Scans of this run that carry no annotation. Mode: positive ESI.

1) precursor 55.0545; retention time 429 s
#Peak m/z | abundance
55.0545 | 999
53.0389 | 348
53.0025 | 139
51.0233 | 20

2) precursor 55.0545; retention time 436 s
#Peak m/z | abundance
55.0545 | 999
53.0389 | 380
53.0025 | 176
51.1801 | 11
50.1438 | 11

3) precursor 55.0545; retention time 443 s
#Peak m/z | abundance
55.0545 | 999
53.0389 | 372
53.0025 | 168

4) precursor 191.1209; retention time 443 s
#Peak m/z | abundance
191.1180 | 999
174.0559 | 60
167.9772 | 62
150.0544 | 91
146.0610 | 77
145.1007 | 66
145.0762 | 81
127.0750 | 147
109.0650 | 116
81.0698 | 104

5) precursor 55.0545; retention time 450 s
#Peak m/z | abundance
55.0545 | 999
53.0389 | 361
53.0025 | 161
51.0233 | 18

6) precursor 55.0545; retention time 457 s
#Peak m/z | abundance
55.0545 | 999
53.0389 | 377
53.0025 | 191
51.0233 | 26

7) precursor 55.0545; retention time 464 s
#Peak m/z | abundance
55.0545 | 999
53.0389 | 373
53.0025 | 159
51.0232 | 16

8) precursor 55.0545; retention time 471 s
#Peak m/z | abundance
55.0545 | 999
53.0389 | 372
53.0025 | 181
51.0233 | 14

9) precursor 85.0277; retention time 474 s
#Peak m/z | abundance
85.0283 | 999
71.9517 | 7
67.0543 | 15
57.0337 | 135
56.9651 | 23

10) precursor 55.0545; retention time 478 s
#Peak m/z | abundance
55.0545 | 999
53.0389 | 337
53.0025 | 175
51.9276 | 8
51.0233 | 13
50.9734 | 8

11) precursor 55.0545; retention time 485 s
#Peak m/z | abundance
55.0545 | 999
53.0389 | 420
53.0025 | 175
51.0233 | 11

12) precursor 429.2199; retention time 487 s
#Peak m/z | abundance
429.2228 | 419
411.1826 | 102
368.1413 | 88
253.1874 | 42
252.1881 | 27
251.1832 | 55
192.1100 | 34
122.0267 | 110
59.0687 | 240
58.0653 | 999

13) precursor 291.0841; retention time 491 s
#Peak m/z | abundance
291.0824 | 999
267.9893 | 24
265.0953 | 47
247.0847 | 60
221.0692 | 154
207.0535 | 23
203.0590 | 28
195.0538 | 30
177.0432 | 111
133.0170 | 29

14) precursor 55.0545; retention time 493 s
#Peak m/z | abundance
55.0545 | 999
53.0389 | 354
53.0025 | 145
51.0232 | 18

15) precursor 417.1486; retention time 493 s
#Peak m/z | abundance
241.1546 | 49
241.1056 | 263
241.0691 | 89
223.0592 | 103
196.0602 | 999
195.0664 | 40
156.9977 | 40
121.0283 | 593
92.0782 | 56
85.0280 | 44

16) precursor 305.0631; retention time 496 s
#Peak m/z | abundance
305.0612 | 999
279.0750 | 29
265.0584 | 26
261.0656 | 33
247.0488 | 37
235.0848 | 185
221.0700 | 25
195.0539 | 86
177.0431 | 241
133.0173 | 26

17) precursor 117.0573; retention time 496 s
#Peak m/z | abundance
117.0575 | 809
115.0541 | 999
91.0540 | 310

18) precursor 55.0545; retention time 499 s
#Peak m/z | abundance
55.0545 | 999
53.0389 | 350
53.0025 | 188

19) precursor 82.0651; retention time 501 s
#Peak m/z | abundance
82.0653 | 390
80.0575 | 374
80.0342 | 483
77.0083 | 197
71.0291 | 999
67.0418 | 104
58.9981 | 104
56.9651 | 307
54.0422 | 169
53.0025 | 144

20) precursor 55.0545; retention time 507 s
#Peak m/z | abundance
55.0545 | 999
53.0389 | 357
53.0025 | 169
51.0233 | 14

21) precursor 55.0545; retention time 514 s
#Peak m/z | abundance
55.0545 | 999
53.0389 | 336
53.0025 | 197
51.0233 | 18

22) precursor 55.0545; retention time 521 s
#Peak m/z | abundance
55.0545 | 999
53.0389 | 368
53.0025 | 162
51.0233 | 20

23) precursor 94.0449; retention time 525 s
#Peak m/z | abundance
94.0412 | 74
92.0575 | 163
92.0524 | 57
80.0343 | 434
77.0084 | 38
71.0291 | 999
62.0232 | 36
56.0499 | 30
54.0421 | 54
53.0389 | 125

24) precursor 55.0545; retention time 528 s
#Peak m/z | abundance
55.0545 | 999
53.0389 | 381
53.0025 | 170
51.0233 | 13

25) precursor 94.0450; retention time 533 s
#Peak m/z | abundance
94.0411 | 94
92.0576 | 125
92.0523 | 48
80.0342 | 517
71.0291 | 999
67.0542 | 30
62.0237 | 62
54.0423 | 30
53.0388 | 126
51.0235 | 28

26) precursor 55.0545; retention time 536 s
#Peak m/z | abundance
55.0545 | 999
53.0389 | 411
53.0025 | 172
51.0231 | 25

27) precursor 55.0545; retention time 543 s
#Peak m/z | abundance
55.0545 | 999
53.0389 | 384
53.0025 | 165

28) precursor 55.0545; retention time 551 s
#Peak m/z | abundance
55.0545 | 999
53.0389 | 403
53.0025 | 196
51.0233 | 16

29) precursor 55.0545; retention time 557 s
#Peak m/z | abundance
55.0545 | 999
53.0389 | 360
53.0025 | 150

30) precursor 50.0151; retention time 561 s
#Peak m/z | abundance
50.0154 | 999

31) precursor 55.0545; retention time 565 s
#Peak m/z | abundance
55.0545 | 999
53.0389 | 364
53.0025 | 175
51.5010 | 12
50.8542 | 11

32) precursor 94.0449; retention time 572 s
#Peak m/z | abundance
92.0577 | 70
92.0523 | 100
89.0395 | 34
80.0343 | 417
71.0291 | 999
70.9511 | 19
62.0239 | 53
60.0216 | 24
58.9980 | 27
53.0388 | 81

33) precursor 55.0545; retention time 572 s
#Peak m/z | abundance
55.0545 | 999
53.0389 | 352
53.0025 | 181
52.9344 | 9
51.0233 | 17

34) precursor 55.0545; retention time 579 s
#Peak m/z | abundance
55.0545 | 999
53.0389 | 366
53.0025 | 193

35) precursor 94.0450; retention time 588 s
#Peak m/z | abundance
94.0411 | 70
92.0805 | 22
92.0574 | 181
92.0525 | 37
89.0396 | 25
80.0343 | 474
71.0291 | 999
69.0274 | 22
54.0423 | 67
53.0389 | 93

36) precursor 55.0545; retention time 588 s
#Peak m/z | abundance
55.0545 | 999
53.0389 | 377
53.0025 | 160
52.0183 | 8
51.0233 | 22

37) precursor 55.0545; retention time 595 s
#Peak m/z | abundance
55.0545 | 999
53.4403 | 11
53.0389 | 362
53.0025 | 220

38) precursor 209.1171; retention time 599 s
#Peak m/z | abundance
209.1150 | 870
191.1062 | 999
191.0696 | 306
173.0957 | 259
163.1115 | 478
151.0391 | 250
149.0960 | 464
149.0597 | 186
145.1011 | 357
131.0855 | 246

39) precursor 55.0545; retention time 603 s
#Peak m/z | abundance
55.0545 | 999
53.0389 | 368
53.0025 | 188
51.0232 | 9

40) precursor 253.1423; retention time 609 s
#Peak m/z | abundance
253.1412 | 645
235.1323 | 999
217.1219 | 419
207.1369 | 204
189.1271 | 318
175.1117 | 242
171.1161 | 131
137.0595 | 205
97.0648 | 121
69.0699 | 391

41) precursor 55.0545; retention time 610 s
#Peak m/z | abundance
55.0545 | 999
53.0389 | 384
53.0025 | 186
51.0232 | 18

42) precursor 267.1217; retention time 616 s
#Peak m/z | abundance
267.1190 | 999
249.1118 | 281
231.1012 | 418
221.1167 | 272
203.1062 | 449
149.0959 | 474
147.0802 | 130
133.0646 | 182
107.0490 | 535
101.0232 | 211

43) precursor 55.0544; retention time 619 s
#Peak m/z | abundance
55.0545 | 999
53.0389 | 372
53.0025 | 212
51.0232 | 18

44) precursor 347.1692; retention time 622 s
#Peak m/z | abundance
293.1382 | 393
283.0978 | 319
204.0626 | 511
203.1271 | 340
201.1259 | 314
159.1164 | 999
136.0753 | 583
133.1010 | 468
85.0283 | 889
60.0808 | 368

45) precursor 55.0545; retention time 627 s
#Peak m/z | abundance
55.0545 | 999
53.0389 | 350
53.0025 | 200
51.0233 | 11

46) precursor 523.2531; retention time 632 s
#Peak m/z | abundance
523.2460 | 999
347.2218 | 111
347.1820 | 350
329.2098 | 673
329.1715 | 52
311.1988 | 131
293.1908 | 39
293.0601 | 67
175.1112 | 103
85.0282 | 27

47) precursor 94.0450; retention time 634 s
#Peak m/z | abundance
94.0411 | 56
92.0574 | 23
92.0524 | 62
80.0343 | 393
77.0085 | 27
71.0291 | 999
62.0239 | 48
60.0217 | 21
58.9980 | 20
53.0388 | 37

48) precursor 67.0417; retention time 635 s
#Peak m/z | abundance
65.0386 | 999
53.1027 | 103
53.0025 | 168

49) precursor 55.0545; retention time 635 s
#Peak m/z | abundance
55.0545 | 999
53.0389 | 386
53.0025 | 173
51.0233 | 14

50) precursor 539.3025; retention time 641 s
#Peak m/z | abundance
363.1775 | 32
281.1467 | 999
264.1206 | 41
169.0593 | 27
159.1165 | 106
150.0730 | 18
92.0805 | 20

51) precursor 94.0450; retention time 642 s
#Peak m/z | abundance
92.0826 | 15
92.0776 | 15
92.0574 | 68
92.0524 | 71
89.0397 | 28
80.0343 | 434
71.0291 | 999
62.0238 | 19
54.0422 | 17
53.0389 | 50

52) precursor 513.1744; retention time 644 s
#Peak m/z | abundance
513.1750 | 433
482.1746 | 38
420.1786 | 24
337.1967 | 58
337.1436 | 999
337.1100 | 43
306.1426 | 129
274.1530 | 60
114.0663 | 18
57.0192 | 25

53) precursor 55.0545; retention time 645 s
#Peak m/z | abundance
55.0545 | 999
53.0389 | 362
53.0025 | 175
51.0234 | 10
50.0155 | 8

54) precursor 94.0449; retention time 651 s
#Peak m/z | abundance
92.0575 | 46
92.0523 | 66
82.0136 | 16
80.0342 | 526
77.0055 | 51
71.0291 | 999
62.0238 | 34
60.0216 | 21
58.9980 | 18
53.0388 | 55

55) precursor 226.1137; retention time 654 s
#Peak m/z | abundance
226.1115 | 999
208.1047 | 69
194.0790 | 61
191.1068 | 90
180.1383 | 71
166.0953 | 68
166.0305 | 59
162.0992 | 83
126.0545 | 72
83.0492 | 101

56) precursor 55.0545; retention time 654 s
#Peak m/z | abundance
55.0545 | 999
53.0389 | 374
53.0025 | 182
51.0231 | 11

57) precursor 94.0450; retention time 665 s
#Peak m/z | abundance
94.0412 | 16
92.0806 | 19
92.0576 | 59
92.0524 | 115
80.0343 | 490
71.0291 | 999
62.0238 | 29
60.0218 | 26
54.0421 | 22
53.0389 | 48

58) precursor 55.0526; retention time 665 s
#Peak m/z | abundance
55.0545 | 999
53.0389 | 335
53.0025 | 190
51.0234 | 19

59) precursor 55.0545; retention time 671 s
#Peak m/z | abundance
55.0545 | 999
53.0389 | 397
53.0025 | 194
51.0233 | 12

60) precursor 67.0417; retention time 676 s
#Peak m/z | abundance
65.0386 | 999
63.8912 | 101
53.0025 | 239

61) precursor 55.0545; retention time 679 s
#Peak m/z | abundance
55.0545 | 999
53.2708 | 11
53.0389 | 321
53.0025 | 154
51.0232 | 16

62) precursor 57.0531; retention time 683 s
#Peak m/z | abundance
57.0531 | 999
53.0024 | 10

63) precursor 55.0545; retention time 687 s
#Peak m/z | abundance
55.0545 | 999
53.0389 | 396
53.0025 | 175

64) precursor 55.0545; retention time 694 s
#Peak m/z | abundance
55.0545 | 999
53.0389 | 357
53.0025 | 174
51.0233 | 17

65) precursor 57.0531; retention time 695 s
#Peak m/z | abundance
57.0531 | 999
53.0025 | 13

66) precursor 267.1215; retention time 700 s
#Peak m/z | abundance
267.1205 | 999
249.1465 | 195
249.1110 | 288
226.1429 | 125
221.1169 | 143
211.0595 | 249
207.1009 | 312
203.1066 | 214
165.0544 | 265
149.0958 | 167

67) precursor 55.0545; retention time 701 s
#Peak m/z | abundance
55.0545 | 999
53.0389 | 359
53.0025 | 175
51.0232 | 18

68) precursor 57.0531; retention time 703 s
#Peak m/z | abundance
57.0531 | 999
53.0025 | 10

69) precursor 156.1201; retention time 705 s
#Peak m/z | abundance
139.0750 | 116
133.1041 | 377
132.9759 | 64
132.9580 | 51
114.0664 | 55
113.9634 | 94
105.0729 | 999
93.0367 | 55
77.0418 | 111
72.9370 | 56

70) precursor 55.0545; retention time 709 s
#Peak m/z | abundance
55.0545 | 999
53.0389 | 425
53.0025 | 200
51.0232 | 20

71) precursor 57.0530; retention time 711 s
#Peak m/z | abundance
57.0531 | 999
53.0025 | 15

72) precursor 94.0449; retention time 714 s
#Peak m/z | abundance
92.0576 | 23
92.0523 | 76
89.0396 | 15
80.0342 | 420
77.0049 | 45
71.0291 | 999
62.0237 | 44
60.0217 | 19
58.9980 | 19
53.0389 | 22

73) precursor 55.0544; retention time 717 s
#Peak m/z | abundance
55.0545 | 999
53.0389 | 367
53.0025 | 211
51.0232 | 11

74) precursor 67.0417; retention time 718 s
#Peak m/z | abundance
65.0387 | 999
55.0181 | 110
53.0025 | 199

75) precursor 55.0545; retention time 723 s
#Peak m/z | abundance
55.0545 | 999
53.0389 | 356
53.0025 | 169
51.0232 | 15
50.9332 | 11

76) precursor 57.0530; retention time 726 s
#Peak m/z | abundance
57.0531 | 999
53.0024 | 12

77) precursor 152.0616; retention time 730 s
#Peak m/z | abundance
152.0618 | 999
134.1044 | 25
134.0595 | 8
111.0438 | 10
110.0599 | 272
108.0888 | 9
107.0853 | 6
82.0731 | 9
68.0577 | 5
67.0544 | 8

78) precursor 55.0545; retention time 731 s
#Peak m/z | abundance
55.0545 | 999
53.0389 | 377
53.0025 | 184
51.0232 | 14

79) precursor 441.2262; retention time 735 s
#Peak m/z | abundance
293.0704 | 72
265.1764 | 985
265.1403 | 999
265.1143 | 62
247.1668 | 95
219.1007 | 99
199.0216 | 78
191.1062 | 94
159.1165 | 155
92.0810 | 97

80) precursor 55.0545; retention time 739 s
#Peak m/z | abundance
55.0545 | 999
53.0388 | 392
53.0025 | 205
51.0233 | 10

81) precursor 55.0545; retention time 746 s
#Peak m/z | abundance
55.0545 | 999
53.0389 | 363
53.0024 | 207
51.0232 | 21

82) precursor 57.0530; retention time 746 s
#Peak m/z | abundance
57.0530 | 999
53.0024 | 10

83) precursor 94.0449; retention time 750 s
#Peak m/z | abundance
92.0524 | 79
89.0396 | 23
80.0342 | 526
77.0084 | 10
71.0291 | 999
62.0237 | 37
60.0218 | 14
58.9981 | 19
53.0389 | 14

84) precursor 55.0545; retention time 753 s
#Peak m/z | abundance
55.0545 | 999
53.0389 | 396
53.0025 | 183
51.0233 | 16

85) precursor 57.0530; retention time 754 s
#Peak m/z | abundance
57.0530 | 999
53.0025 | 9

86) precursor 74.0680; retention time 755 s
#Peak m/z | abundance
74.0680 | 299
71.0290 | 214
68.5265 | 215
60.0216 | 77
59.5213 | 193
57.0337 | 209
56.0578 | 999
56.0497 | 333

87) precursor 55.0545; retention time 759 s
#Peak m/z | abundance
55.0545 | 999
53.0389 | 403
53.0025 | 185
51.0233 | 19

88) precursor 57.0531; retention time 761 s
#Peak m/z | abundance
57.0531 | 999
53.0025 | 9

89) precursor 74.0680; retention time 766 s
#Peak m/z | abundance
72.0074 | 58
71.0290 | 178
70.0654 | 55
69.0266 | 99
68.5264 | 256
60.0218 | 67
59.5213 | 293
57.0336 | 141
56.0578 | 999
56.0496 | 271

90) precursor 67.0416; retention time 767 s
#Peak m/z | abundance
65.0386 | 999
61.0371 | 192
55.2184 | 190
53.0025 | 342

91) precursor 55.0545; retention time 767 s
#Peak m/z | abundance
55.0545 | 999
53.0389 | 373
53.0025 | 198
51.0231 | 22

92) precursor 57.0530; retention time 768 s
#Peak m/z | abundance
57.0530 | 999
53.0025 | 10

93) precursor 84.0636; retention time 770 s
#Peak m/z | abundance
74.9621 | 161
56.0498 | 999
50.0332 | 130

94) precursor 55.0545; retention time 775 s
#Peak m/z | abundance
55.0545 | 999
53.0389 | 353
53.0025 | 190
51.0231 | 15

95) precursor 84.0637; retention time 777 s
#Peak m/z | abundance
72.4709 | 151
56.0497 | 999

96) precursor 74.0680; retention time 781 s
#Peak m/z | abundance
71.0293 | 80
68.5265 | 194
59.5213 | 205
57.0452 | 114
57.0337 | 112
56.0578 | 999
56.0497 | 250
50.0147 | 50

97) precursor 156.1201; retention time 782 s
#Peak m/z | abundance
150.9687 | 57
133.1041 | 354
132.9580 | 145
121.0679 | 43
113.9635 | 60
105.0729 | 999
93.0366 | 36
90.9475 | 43
77.0416 | 91
72.9370 | 40

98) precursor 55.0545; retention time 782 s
#Peak m/z | abundance
55.0545 | 999
53.0389 | 369
53.0025 | 166
51.0232 | 11

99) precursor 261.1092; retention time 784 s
#Peak m/z | abundance
261.1072 | 999
243.1735 | 71
243.1372 | 151
225.1622 | 57
215.1426 | 105
145.1016 | 57
97.8924 | 56
94.0321 | 59
92.0805 | 69
81.0697 | 61

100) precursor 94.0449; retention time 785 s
#Peak m/z | abundance
92.0523 | 106
89.0399 | 16
80.0343 | 453
71.0291 | 999
62.0238 | 43
58.9979 | 18
53.0388 | 63

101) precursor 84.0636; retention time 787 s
#Peak m/z | abundance
56.0577 | 325
56.0497 | 999

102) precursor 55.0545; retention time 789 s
#Peak m/z | abundance
55.0545 | 999
53.0389 | 357
53.0025 | 180
51.0234 | 25

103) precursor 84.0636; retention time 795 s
#Peak m/z | abundance
59.9633 | 119
56.0497 | 999

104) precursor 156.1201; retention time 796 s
#Peak m/z | abundance
133.1041 | 389
132.9764 | 146
131.9742 | 127
114.9655 | 183
113.9635 | 227
105.0729 | 999
90.9475 | 119
77.0416 | 82
73.9374 | 67
72.9370 | 169

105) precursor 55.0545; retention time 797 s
#Peak m/z | abundance
55.0545 | 999
53.0389 | 397
53.0025 | 184
51.0233 | 16

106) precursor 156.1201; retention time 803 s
#Peak m/z | abundance
133.1042 | 372
132.9758 | 164
132.9586 | 77
131.9741 | 138
114.9659 | 185
113.9636 | 227
105.0729 | 999
90.9476 | 114
77.0416 | 98
72.9370 | 171

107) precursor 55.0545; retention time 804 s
#Peak m/z | abundance
55.0545 | 999
53.0389 | 376
53.0025 | 189
51.0233 | 21

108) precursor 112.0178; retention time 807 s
#Peak m/z | abundance
110.0255 | 63
107.0123 | 104
106.9630 | 101
98.0071 | 999
97.0094 | 96
89.0018 | 739
88.9522 | 368
88.0042 | 73
84.0806 | 37
70.9418 | 598

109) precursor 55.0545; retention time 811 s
#Peak m/z | abundance
55.0545 | 999
53.0389 | 354
53.0025 | 203
51.0233 | 17

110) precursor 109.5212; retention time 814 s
#Peak m/z | abundance
96.0091 | 296
95.0115 | 14
90.9474 | 25
87.0039 | 999
86.0063 | 30
77.9984 | 43
72.9370 | 33
67.0542 | 17

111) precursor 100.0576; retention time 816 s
#Peak m/z | abundance
100.0576 | 186
98.0071 | 103
97.0094 | 104
93.0365 | 380
81.0001 | 103
79.0209 | 231
77.0416 | 999
75.0259 | 125
61.0106 | 114
59.0314 | 162

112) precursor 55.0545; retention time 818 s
#Peak m/z | abundance
55.0545 | 999
53.0389 | 311
53.0025 | 177
51.0233 | 24

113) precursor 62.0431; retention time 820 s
#Peak m/z | abundance
62.0431 | 999
53.0466 | 23

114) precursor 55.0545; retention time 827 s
#Peak m/z | abundance
55.0545 | 999
53.0389 | 328
53.0025 | 184
51.0231 | 13

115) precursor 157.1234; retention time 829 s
#Peak m/z | abundance
134.1062 | 92
133.9745 | 451
133.1043 | 38
115.9640 | 999
106.0771 | 77
106.0724 | 155
105.0730 | 188
92.9480 | 141
77.0417 | 30
74.9375 | 238

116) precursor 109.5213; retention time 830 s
#Peak m/z | abundance
96.0092 | 301
90.9475 | 26
87.0039 | 999
86.0062 | 30
77.9984 | 33
74.9975 | 11
72.9370 | 35
67.0543 | 14

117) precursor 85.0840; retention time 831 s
#Peak m/z | abundance
67.0541 | 627
57.0337 | 999

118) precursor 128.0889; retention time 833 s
#Peak m/z | abundance
128.0889 | 81
105.0729 | 999
96.9950 | 56
93.0365 | 346
81.0002 | 146
79.0208 | 42
77.0416 | 954
75.0259 | 51
62.9898 | 122
59.0313 | 57

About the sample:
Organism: Homo sapiens
Run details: method: LC-MS/MS positive, data-dependent MS2 setting IE2; treatment: nonsmokers; material: urine
Data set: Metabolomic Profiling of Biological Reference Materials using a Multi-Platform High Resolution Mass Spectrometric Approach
